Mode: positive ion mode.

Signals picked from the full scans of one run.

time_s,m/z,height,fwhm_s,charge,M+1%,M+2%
913,507.231,2.8e2,48,1,30,-
913,591.212,1.5e2,4,1,33,-
913,113.018,9.6e1,40,-,-,-
915,829.434,2.4e2,7,1,47,-
916,589.197,1.5e2,5,1,43,-
916,112.520,9.4e1,43,-,-,-
916,184.983,1.3e2,37,-,-,-
918,313.258,1.6e2,7,-,-,-
918,463.276,9.7e1,4,-,-,-
919,593.226,9.4e2,4,1,44,11
919,423.284,2.0e2,4,-,-,-
919,441.292,1.5e2,3,-,-,-
924,334.292,1.6e2,3,-,-,-
924,313.258,1.2e2,12,-,-,-
936,617.370,1.8e2,5,-,-,-
936,601.375,1.2e2,4,-,-,-
936,633.371,8.0e1,4,1,29,-
939,143.959,9.0e1,7,-,-,-
939,184.982,8.8e1,20,-,-,-
941,571.354,2.4e2,3,1,50,17
941,578.520,9.5e1,37,-,-,-
941,550.490,9.1e1,27,1,42,-
944,552.508,9.5e1,21,1,41,-
945,566.521,9.6e1,15,-,-,-
946,580.537,8.7e1,5,1,56,-
946,975.472,1.4e2,5,1,66,29
947,564.505,8.9e1,37,-,-,-
947,395.196,2.4e2,4,1,28,-
947,139.988,1.1e2,2,-,-,-
947,813.438,8.6e1,2,-,-,-
948,606.541,7.9e1,19,-,-,-
951,139.990,8.6e1,20,-,-,-
951,622.570,7.9e1,12,-,-,-
952,711.401,1.1e2,4,-,-,-
953,538.493,8.1e1,34,-,-,-
953,592.535,8.7e1,17,-,-,-
954,594.552,8.0e1,8,-,-,-
955,604.534,9.6e1,42,-,-,-
956,813.438,4.3e2,8,1,51,16
957,590.517,8.0e1,10,-,-,-
958,285.285,2.4e2,4,-,-,-
959,617.374,1.9e2,4,1,54,-
960,600.371,2.8e2,4,1,57,-
960,599.362,2.8e2,4,-,-,-
960,594.544,8.9e1,4,-,-,-
960,665.333,1.1e2,2,-,-,-
961,310.270,2.2e3,2,-,-,-
961,367.261,7.6e2,3,-,-,-
961,349.256,1.8e2,3,1,27,-
961,389.244,1.7e2,4,-,-,-
961,620.560,1.1e2,24,-,-,-
961,568.532,8.0e1,26,-,-,-
962,311.291,1.3e3,5,1,20,-
962,293.271,2.5e2,5,1,22,-
962,619.562,1.2e2,4,-,-,-
962,310.809,9.0e1,3,-,-,-
962,222.140,1.1e2,4,-,-,-
964,564.506,8.3e1,31,-,-,-
964,590.522,8.0e1,9,-,-,-
965,811.422,1.6e2,5,1,57,-
966,594.551,8.6e1,9,1,47,-
966,622.575,8.0e1,4,-,-,-
967,606.546,9.1e1,32,-,-,-
968,552.505,9.4e1,38,-,-,-
968,592.531,9.1e1,8,-,-,-
970,594.540,9.6e1,4,-,-,-
971,319.283,4.3e2,4,1,27,-
971,290.197,1.1e2,3,-,-,-
971,338.318,1.1e2,4,-,-,-
971,600.371,9.5e1,3,-,-,-
971,599.363,9.1e1,8,-,-,-
971,337.309,4.6e2,4,-,-,-
973,580.533,9.3e1,32,-,-,-
973,608.558,8.8e1,11,-,-,-
974,594.546,9.8e1,38,1,46,-
974,622.573,8.9e1,16,-,-,-
975,566.521,9.7e1,19,-,-,-
975,633.099,1.8e2,3,-,-,-
977,592.530,9.0e1,50,-,-,-
977,634.570,8.1e1,21,-,-,-
977,582.545,8.1e1,17,-,-,-
979,607.241,3.9e2,3,1,41,-
979,606.240,1.1e2,4,-,-,-
979,648.586,8.0e1,9,-,-,-
982,618.539,8.0e1,18,-,-,-
983,632.559,8.6e1,14,1,56,-
983,566.512,8.5e1,4,1,55,-
984,606.547,8.4e1,19,-,-,-
984,620.562,8.4e1,11,-,-,-
986,578.518,9.3e1,13,1,57,-
986,610.136,1.2e2,12,-,-,-
986,608.561,9.5e1,23,-,-,-
988,620.554,8.7e1,3,-,-,-
989,813.438,3.4e2,4,1,53,20
991,578.516,8.6e1,17,-,-,-
992,324.307,2.1e2,5,1,26,-
993,580.535,8.3e1,6,-,-,-
993,566.520,8.1e1,9,-,-,-
993,608.551,9.6e1,6,1,58,-
996,101.074,1.4e2,71,-,-,-
999,413.234,1.5e3,3,-,-,-
999,803.472,4.0e2,3,1,53,-
1000,391.258,6.8e2,3,-,-,-
1000,414.244,5.0e2,3,-,-,-
1000,149.024,1.9e2,3,-,-,-
1001,393.272,3.7e2,3,1,29,-
1002,606.540,8.0e1,9,-,-,-
1004,620.548,8.0e1,4,-,-,-
1006,622.568,8.8e1,13,-,-,-
1008,536.127,1.1e2,6,-,-,-
1011,620.561,9.2e1,9,-,-,-
1012,594.545,8.4e1,10,-,-,-
1013,608.557,8.6e1,11,-,-,-
1014,594.536,7.9e1,4,-,-,-
1015,578.520,8.0e1,7,-,-,-
1018,957.466,4.7e2,4,1,55,-
1018,952.505,8.2e1,4,-,-,-
1019,957.458,4.3e2,4,1,60,-
1019,340.761,6.5e2,3,-,-,-
1019,698.597,1.1e2,3,-,-,-
1020,675.614,4.9e3,3,1,46,13
1020,338.856,1.9e3,4,-,-,-
1020,338.754,1.0e3,3,-,-,-
1020,321.294,9.2e2,4,1,29,-
1020,339.632,5.9e2,3,-,-,-
1020,406.298,5.7e2,4,1,28,9
1020,340.148,4.0e2,3,-,-,-
1020,341.279,3.8e2,3,-,-,-
1020,340.254,3.7e2,2,-,-,-
1020,340.906,3.4e2,3,-,-,-
1020,341.138,3.3e2,2,-,-,-
1020,338.987,3.1e2,3,-,-,-
1020,339.774,2.4e2,3,-,-,-
1020,339.493,2.3e2,3,-,-,-
1020,340.517,2.0e2,3,-,-,-
1020,266.161,1.8e2,5,1,23,-
1020,360.305,1.7e2,4,-,-,-
1020,1274.789,1.3e2,3,1,83,-
1020,303.286,1.1e2,3,-,-,-
1020,338.280,2.6e3,3,-,-,-
1020,954.522,5.1e2,7,1,62,27
1020,613.437,2.3e2,6,-,-,-
1020,228.188,2.1e2,5,-,-,-
1020,1896.946,1.0e2,4,-,-,-
1020,374.285,9.3e1,4,-,-,-
1021,649.597,8.1e1,7,-,-,-
1021,959.480,3.1e3,8,1,53,19
1021,312.308,5.0e2,4,1,28,-
1021,250.166,3.7e2,5,-,-,-
1022,1027.462,1.9e2,8,1,63,34
1023,933.430,3.6e2,10,1,60,21
1024,893.405,2.4e2,9,1,62,26
1024,853.377,2.1e2,11,1,49,-
1024,578.517,9.2e1,6,-,-,-
1025,634.572,1.1e2,15,-,-,-
1025,568.534,9.9e1,9,-,-,-
1025,622.569,9.7e1,6,-,-,-
1025,648.580,9.1e1,7,-,-,-
1026,750.455,5.8e2,6,1,55,16
1026,685.377,3.3e2,6,1,44,-
1026,764.468,3.3e2,6,1,49,14
1026,708.453,1.6e2,6,-,-,-
1026,636.577,1.0e2,3,-,-,-
1026,742.437,8.5e1,4,1,50,-
1027,763.453,1.5e2,6,-,-,-
1028,663.413,1.4e2,2,-,-,-
1028,594.545,1.2e2,15,-,-,-
1028,664.605,1.0e2,2,1,53,-
1028,644.551,8.0e1,6,-,-,-
1029,616.533,8.7e1,6,-,-,-
1029,632.548,9.1e1,5,-,-,-
1030,576.503,8.6e1,20,-,-,-
1030,552.508,8.1e1,8,-,-,-
1031,441.268,2.7e2,16,1,31,-
1031,419.288,1.8e2,13,-,-,-
1032,580.532,1.0e2,42,-,-,-
1032,620.562,1.0e2,8,-,-,-
1032,618.541,9.7e1,14,-,-,-
1032,664.608,9.2e1,5,-,-,-
1032,568.538,8.4e1,5,-,-,-
1032,607.546,8.2e1,6,-,-,-
1033,622.577,1.2e2,14,1,50,-
1033,646.573,9.4e1,4,-,-,-
1034,608.558,1.3e2,13,-,-,-
1034,646.564,1.0e2,22,-,-,-
1034,592.534,9.7e1,6,-,-,-
1034,674.590,8.4e1,14,1,61,-
1034,592.527,1.1e2,8,-,-,-
1034,590.518,9.0e1,22,-,-,-
1035,636.573,1.0e2,3,-,-,-
1035,662.600,9.7e1,7,-,-,-
1035,616.529,7.9e1,4,-,-,-
1035,582.545,1.0e2,20,-,-,-
1036,578.515,1.1e2,15,-,-,-
1036,620.554,1.1e2,16,-,-,-
1036,664.599,8.9e1,6,-,-,-
1036,688.601,8.4e1,23,-,-,-
1037,650.594,1.1e2,24,-,-,-
1037,690.616,8.2e1,14,-,-,-
1038,606.539,1.2e2,21,-,-,-
1038,648.582,1.1e2,24,-,-,-
1039,226.946,1.2e2,12,-,-,-
1039,596.557,1.0e2,29,-,-,-
1039,576.495,8.0e1,8,-,-,-
1039,652.603,8.1e1,4,-,-,-
1040,621.383,4.2e2,16,1,41,10
1040,604.527,9.9e1,41,-,-,-
1040,638.595,9.0e1,6,-,-,-
1040,616.516,8.4e1,9,-,-,-
1041,610.567,1.0e2,27,-,-,-
1041,664.609,9.4e1,12,-,-,-
1041,552.507,8.8e1,9,-,-,-
1041,636.584,1.0e2,10,1,56,-
1042,580.524,1.1e2,11,-,-,-
1042,644.544,8.2e1,13,-,-,-
1043,630.535,9.1e1,3,-,-,-
1043,676.599,1.0e2,12,1,47,-
1043,552.500,8.0e1,6,-,-,-
1044,608.559,1.2e2,14,-,-,-
1044,634.575,1.1e2,9,-,-,-
1044,632.554,1.1e2,27,-,-,-
1044,624.570,1.0e2,4,-,-,-
1044,662.594,9.2e1,7,-,-,-
1044,352.336,8.1e1,3,-,-,-
1044,622.570,1.2e2,23,-,-,-
1044,618.543,1.0e2,8,-,-,-
1045,622.392,1.4e2,6,-,-,-
1046,813.415,1.6e2,5,1,70,-
1046,904.427,1.3e2,3,-,-,-
1046,798.448,5.2e3,4,1,31,-
1046,792.489,1.4e3,3,1,53,-
1046,865.424,5.4e2,5,1,47,-
1046,613.434,5.2e2,3,1,50,-
1046,766.426,1.7e2,3,-,-,-
1046,820.519,1.4e2,4,-,-,-
1046,904.436,1.2e2,5,-,-,-
1046,843.440,1.1e2,4,-,-,-
1046,805.401,9.7e1,3,-,-,-
1046,748.366,9.5e1,4,-,-,-
1047,771.396,1.5e3,3,1,46,16
1047,731.371,1.0e3,3,1,41,11
1047,691.344,8.5e2,3,1,36,12
1047,1571.883,7.5e2,3,1,102,54
1047,753.334,4.3e2,4,1,42,-
1047,821.468,3.3e2,7,1,49,21
1047,806.493,2.5e2,3,1,44,-
1047,793.356,2.3e2,4,-,-,-
1047,833.391,2.0e2,3,1,58,-
1047,726.399,1.2e2,3,-,-,-
1047,725.346,1.1e2,4,-,-,-
1047,707.333,1.0e2,4,-,-,-
1047,765.377,9.9e1,3,-,-,-
1047,863.528,8.0e1,3,-,-,-
1047,788.401,7.9e1,3,-,-,-
1048,1022.555,9.7e1,4,-,-,-
1048,568.530,8.5e1,25,-,-,-
1049,662.596,8.9e1,6,-,-,-
1049,634.563,1.2e2,5,-,-,-
1050,632.559,1.0e2,4,-,-,-
1050,650.601,1.0e2,15,-,-,-
1050,660.580,8.3e1,6,-,-,-
1050,592.527,1.0e2,16,-,-,-
1050,594.540,1.0e2,15,-,-,-
1050,596.558,8.7e1,24,-,-,-
1051,618.536,8.8e1,4,-,-,-
1051,578.519,9.8e1,24,-,-,-
1051,552.504,8.6e1,11,-,-,-
1051,676.612,8.4e1,5,1,64,95
1052,590.513,9.0e1,23,-,-,-
1052,616.521,8.4e1,10,-,-,-
1052,632.551,9.3e1,19,-,-,-
1052,582.541,8.7e1,14,-,-,-
1053,636.586,9.8e1,10,-,-,-
1053,624.588,8.6e1,6,-,-,-
1053,620.555,1.2e2,20,-,-,-
1053,624.573,9.6e1,5,-,-,-
1053,646.570,9.5e1,7,-,-,-
1053,660.578,8.9e1,16,-,-,-
1053,564.504,8.8e1,7,-,-,-
1054,566.510,8.9e1,9,-,-,-
1054,576.504,8.7e1,6,-,-,-
1054,692.624,8.1e1,6,-,-,-
1054,676.593,8.0e1,8,-,-,-
1055,662.591,9.1e1,8,-,-,-
1055,608.550,9.0e1,9,-,-,-
1056,144.981,2.9e2,4,-,-,-
1056,146.980,1.8e2,4,-,-,-
1056,103.960,1.2e2,4,-,-,-
1057,610.570,8.0e1,8,-,-,-
1060,678.606,8.3e1,10,-,-,-
1060,821.475,8.0e1,9,-,-,-
1060,676.604,7.9e1,4,-,-,-
1061,226.944,3.7e2,13,-,-,-
1061,362.908,1.5e2,9,-,-,-
1061,430.885,2.8e2,12,-,-,-
1061,702.806,1.8e2,10,-,-,-
1061,566.843,1.8e2,11,1,13,-
1061,770.782,1.7e2,11,1,14,-
1061,469.892,8.8e1,13,-,-,-
1062,906.741,1.2e2,8,-,-,-
1062,498.867,1.5e2,11,-,-,-
1062,838.758,1.4e2,11,-,-,-
1062,974.717,1.1e2,8,-,-,-
1063,158.963,1.7e2,14,-,-,-
1063,608.557,9.8e1,6,-,-,-
1063,636.583,9.5e1,7,-,-,-
1063,618.532,8.5e1,5,-,-,-
1064,566.519,8.2e1,9,-,-,-
1065,634.825,1.6e2,9,-,-,-
1065,634.566,9.9e1,15,-,-,-
1065,620.564,9.3e1,5,-,-,-
1065,607.529,8.3e1,3,-,-,-
1065,610.576,8.3e1,3,1,43,-
1065,646.565,8.9e1,11,-,-,-
1065,644.550,8.0e1,3,1,66,-
1066,622.565,1.0e2,6,-,-,-
1067,650.601,8.9e1,7,-,-,-
1067,664.604,8.0e1,6,-,-,-
1069,490.779,5.5e2,2,-,-,-
1069,453.753,3.0e2,2,-,-,-
1069,959.477,2.0e2,2,-,-,-
1069,494.774,2.0e2,2,-,-,-
1069,486.790,1.5e2,2,-,-,-
1069,149.954,3.0e2,2,-,-,-
1069,299.872,2.1e2,2,-,-,-
1069,151.950,1.5e2,2,-,-,-
1069,102.035,1.0e2,2,-,-,-
1069,112.520,9.4e1,2,-,-,-
1070,115.969,1.3e2,3,-,-,-
1070,223.981,1.3e2,4,1,25,-
1070,284.898,9.6e1,3,-,-,-
1070,243.875,2.2e2,3,-,-,-
1070,270.875,8.7e1,4,-,-,-
1071,182.963,2.4e2,4,-,-,-
1071,186.953,2.1e2,11,-,-,-
1072,282.901,1.1e2,4,-,-,-
1072,254.903,8.3e1,6,-,-,-
1073,213.884,1.0e2,6,-,-,-
1073,282.897,9.7e1,7,-,-,-
1073,241.874,5.0e2,7,1,25,-
1073,258.875,1.8e2,6,-,-,-
1073,313.800,9.1e1,4,-,-,-
1076,258.873,1.4e2,6,-,-,-
1076,303.868,8.9e1,5,-,-,-
1077,158.959,4.6e2,19,-,-,-
1077,110.021,1.9e2,17,-,-,-
1077,111.981,1.1e2,15,-,-,-
1077,128.954,1.8e2,19,-,-,-
1077,154.989,1.7e2,16,-,-,-
1079,130.968,2.8e2,19,1,14,-
1083,234.937,8.7e1,7,-,-,-
1083,113.963,6.0e2,30,-,-,-
1086,258.874,1.3e2,5,-,-,-
1087,258.877,1.2e2,8,-,-,-
1088,111.975,8.0e1,11,-,-,-
1091,258.877,1.3e2,4,1,27,-
1092,287.877,8.1e1,17,-,-,-
1092,141.956,6.3e2,51,-,-,-
1093,246.853,1.2e2,12,-,-,-
1097,258.877,9.6e1,17,-,-,-
